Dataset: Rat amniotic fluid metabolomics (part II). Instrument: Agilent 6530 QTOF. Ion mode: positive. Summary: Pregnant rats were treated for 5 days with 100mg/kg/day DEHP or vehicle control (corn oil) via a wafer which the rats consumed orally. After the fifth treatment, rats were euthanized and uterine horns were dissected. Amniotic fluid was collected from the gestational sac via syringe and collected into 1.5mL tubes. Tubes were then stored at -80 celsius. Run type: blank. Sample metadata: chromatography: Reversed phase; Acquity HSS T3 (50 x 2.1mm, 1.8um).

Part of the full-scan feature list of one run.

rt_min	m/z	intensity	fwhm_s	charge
20.74	488.269	2.1e4	5	1
20.74	235.633	9.2e3	5	2
20.74	469.296	6.6e3	4	2
20.74	414.300	5.8e3	5	-
20.74	267.179	3.3e3	7	-
20.75	265.154	9.5e3	5	2
20.75	313.145	6.9e3	5	1
20.75	339.250	5.7e3	5	1
20.82	365.211	1.3e4	7	1
20.84	205.086	1.7e4	5	1
20.84	579.293	1.2e4	3	1
20.84	149.023	1.2e4	5	-
20.84	332.263	7.4e3	4	-
20.84	363.113	6.1e3	6	-
20.84	200.083	5.4e3	5	-
20.84	324.217	3.5e3	4	-
20.85	373.236	2.4e4	7	1
20.85	179.571	7.1e3	5	2
20.85	455.313	6.3e3	5	1
20.85	57.071	3.7e3	5	-
20.86	415.317	4.3e3	5	-
20.86	389.231	3.9e3	18	-
20.95	142.976	3.6e3	25	-
20.97	158.009	5.4e3	812	-
20.98	302.306	1.7e4	4	1
20.98	303.308	4.2e3	4	-
21.00	277.215	6.8e3	5	-
21.00	378.241	1.0e4	9	1
21.00	317.210	7.1e3	6	1
21.02	295.175	7.5e3	3	-
21.03	393.262	6.3e3	4	1
21.03	278.143	3.5e3	6	-
21.04	142.978	3.4e3	12	-
21.05	446.324	6.2e3	4	1
21.05	373.236	2.5e4	4	1
21.06	115.958	4.4e3	110	-
21.07	279.228	6.4e3	3	-
21.07	339.247	3.6e3	6	-
21.10	448.343	1.8e4	4	1
21.10	266.145	3.7e3	4	-
